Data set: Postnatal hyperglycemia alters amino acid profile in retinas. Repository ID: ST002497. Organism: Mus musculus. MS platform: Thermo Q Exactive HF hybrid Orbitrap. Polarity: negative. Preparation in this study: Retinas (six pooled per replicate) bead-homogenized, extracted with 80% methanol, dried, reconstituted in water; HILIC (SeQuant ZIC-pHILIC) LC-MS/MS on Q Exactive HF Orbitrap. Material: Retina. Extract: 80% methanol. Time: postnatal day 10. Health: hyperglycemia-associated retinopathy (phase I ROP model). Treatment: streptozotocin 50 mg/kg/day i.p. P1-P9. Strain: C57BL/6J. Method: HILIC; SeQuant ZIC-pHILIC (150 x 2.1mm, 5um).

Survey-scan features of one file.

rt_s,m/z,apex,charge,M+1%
449,329.9619,1.6e4,-,-
449,228.0883,1.6e4,-,-
450,145.0509,1.2e5,-,-
450,131.0351,1.0e5,-,-
450,163.0615,9.1e4,-,-
450,171.0667,5.6e4,-,-
450,331.0660,5.5e4,-,-
450,89.0075,5.3e4,-,-
450,148.0506,4.8e4,-,-
450,150.0662,4.6e4,-,-
450,411.1267,4.6e4,1,24
450,159.0666,4.2e4,-,-
450,162.0662,2.7e4,-,-
450,173.0821,2.5e4,-,-
450,330.1783,1.8e4,-,-
452,322.1139,1.7e4,-,-
453,386.1204,1.1e5,1,22
453,176.0555,5.6e4,-,-
453,191.0301,3.9e4,-,-
453,93.0177,3.7e4,-,-
453,478.1613,2.9e4,-,-
453,150.0162,2.4e4,-,-
455,158.1176,1.0e5,-,-
455,160.0969,9.5e4,1,11
455,135.0019,8.2e4,-,-
455,204.0869,7.2e4,-,-
455,471.1927,5.1e4,-,-
455,266.8364,4.1e4,-,-
455,423.0902,3.2e4,-,-
455,418.0978,2.0e4,-,-
455,664.1978,2.0e4,-,-
456,264.1087,1.6e5,1,11
456,157.0508,3.5e4,-,-
456,161.0638,2.3e4,-,-
456,129.0312,2.3e4,-,-
456,116.9273,2.1e4,-,-
456,227.2010,1.7e4,-,-
456,357.1053,1.6e4,-,-
458,134.0480,1.7e5,-,-
458,202.1077,1.2e5,1,10
458,136.0271,1.1e5,1,8
458,89.0380,6.7e4,-,-
458,128.0599,6.0e4,-,-
458,738.2715,5.7e4,1,35
458,307.1046,3.5e4,-,-
458,101.0232,3.3e4,-,-
458,220.1184,2.8e4,-,-
458,307.0657,2.7e4,-,-
458,299.0913,1.9e4,-,-
458,265.8772,1.6e4,-,-
459,803.2364,1.5e5,1,37
459,118.9171,2.0e4,-,-
459,281.0886,1.9e4,-,-
460,133.0508,3.9e4,-,-
460,222.8613,3.1e4,-,-
460,353.5447,1.7e4,-,-
460,69.0085,1.7e4,-,-
462,135.0587,8.8e4,-,-
462,139.0502,5.4e4,-,-
462,268.1568,3.3e4,-,-
462,149.0444,2.9e4,-,-
462,267.3112,2.9e4,-,-
462,128.0084,2.8e4,-,-
462,267.2299,2.7e4,-,-
462,303.0499,2.2e4,-,-
462,284.2675,1.8e4,-,-
463,137.0233,7.0e4,-,-
463,558.1399,4.1e4,-,-
463,825.2183,3.5e4,1,58
463,131.0338,2.4e4,-,-
463,543.1399,2.4e4,-,-
463,140.0706,2.0e4,-,-
464,91.0388,5.5e4,-,-
464,94.9624,3.5e4,-,-
464,302.0001,1.9e4,-,-
464,230.0686,1.9e4,-,-
464,461.1459,1.9e4,-,-
465,243.0620,4.8e4,-,-
465,323.0307,2.4e4,-,-
465,441.0386,1.6e4,-,-
467,253.0495,7.6e4,-,-
467,121.0395,4.7e4,-,-
467,157.0510,4.4e4,-,-
467,118.0399,4.1e4,-,-
467,108.0385,2.4e4,-,-
467,165.0772,2.0e4,-,-
468,266.9960,8.9e4,-,-
468,280.0859,5.8e4,-,-
468,130.0399,4.5e4,-,-
468,130.1131,2.4e4,-,-
468,182.0119,2.1e4,-,-
468,210.0778,2.0e4,-,-
468,106.0594,1.9e4,-,-
468,140.9852,1.8e4,-,-
468,96.0555,1.8e4,-,-
468,158.0456,1.7e4,-,-
468,127.0502,1.6e4,-,-
470,384.1524,1.3e5,1,17
470,455.1532,7.8e4,1,18
470,412.1108,6.7e4,1,18
470,388.1362,4.8e4,1,17
470,652.2336,3.1e4,1,30
470,94.9630,2.9e4,-,-
470,94.9965,2.8e4,-,-
470,136.1000,2.7e4,-,-
470,248.9727,1.7e4,-,-
470,579.1182,1.7e4,-,-
471,394.9856,5.2e4,-,-
471,146.0712,2.1e4,-,-
471,674.2158,2.0e4,-,-
471,125.0709,1.8e4,-,-
472,145.0509,1.4e5,-,-
472,163.0616,1.1e5,-,-
472,91.0289,1.0e5,-,-
472,133.0508,7.1e4,-,-
472,186.0776,6.8e4,-,-
472,121.0508,6.2e4,-,-
472,136.0505,6.0e4,-,-
472,148.0503,5.9e4,-,-
472,150.0662,5.8e4,-,-
472,122.0348,5.8e4,-,-
472,120.0556,5.6e4,-,-
472,159.0666,5.2e4,-,-
472,105.0446,5.1e4,-,-
472,157.0510,5.1e4,-,-
472,329.0477,4.8e4,-,-
472,147.0665,4.5e4,-,-
472,177.0773,3.8e4,-,-
472,190.0726,3.5e4,-,-
472,138.0661,3.5e4,-,-
472,134.0349,3.5e4,-,-
472,95.0239,3.3e4,-,-
472,162.0663,3.3e4,-,-
472,202.0727,2.7e4,-,-
472,198.0778,2.7e4,-,-
472,160.0506,1.8e4,-,-
472,468.1345,1.6e4,-,-
474,406.1342,4.1e4,-,-
475,217.8353,9.7e4,-,-
475,199.0715,6.1e4,-,-
475,414.1264,5.8e4,1,20
475,188.9045,4.4e4,-,-
475,267.0472,2.4e4,-,-
475,177.0394,1.9e4,-,-
475,349.0887,1.7e4,-,-
477,316.7388,8.5e4,-,-
477,169.0972,7.2e4,1,7
477,89.0078,4.8e4,-,-
477,192.0327,4.7e4,-,-
477,351.1043,2.8e4,-,-
477,278.1242,2.3e4,-,-
477,244.0312,2.1e4,-,-
478,232.9241,9.2e4,-,-
478,224.8029,4.3e4,-,-
478,306.0576,3.5e4,-,-
478,318.7370,3.4e4,-,-
478,226.8008,2.2e4,-,-
478,206.8366,1.9e4,-,-
480,320.1613,6.3e4,1,17
480,176.0014,4.0e4,-,-
480,94.9630,3.3e4,-,-
480,337.0442,3.2e4,-,-
480,94.9966,3.0e4,-,-
480,203.1354,2.5e4,-,-
480,148.0761,2.4e4,-,-
480,317.9952,2.2e4,-,-
480,168.0268,1.8e4,-,-
481,116.0342,1.2e5,-,-
481,322.0087,9.7e4,1,9
481,98.0236,8.8e4,-,-
481,320.0109,6.7e4,-,-
481,74.0235,5.1e4,-,-
481,89.0083,4.5e4,-,-
481,188.0354,3.6e4,-,-
481,173.0824,2.3e4,-,-
481,84.0443,2.2e4,-,-
481,231.0229,2.0e4,-,-
481,232.0255,1.9e4,-,-
483,203.0668,1.3e5,1,8
483,153.0531,3.8e4,-,-
483,116.9274,3.4e4,-,-
483,146.0764,3.2e4,-,-
483,173.0558,3.2e4,-,-
483,100.0392,3.1e4,-,-
483,286.0865,3.0e4,-,-
483,493.1458,2.8e4,-,-
483,104.0342,2.3e4,-,-
483,471.1632,2.0e4,-,-
483,372.1176,2.0e4,-,-
483,284.0885,1.9e4,-,-
483,162.0766,1.8e4,-,-
483,159.0764,1.8e4,-,-
484,93.0447,1.5e5,-,-
484,116.0494,8.0e4,-,-
484,374.1155,4.7e4,1,20
484,156.0523,4.5e4,-,-
484,188.9920,3.4e4,-,-
484,146.0125,3.2e4,-,-
484,124.9647,2.8e4,-,-
484,209.9683,2.7e4,-,-
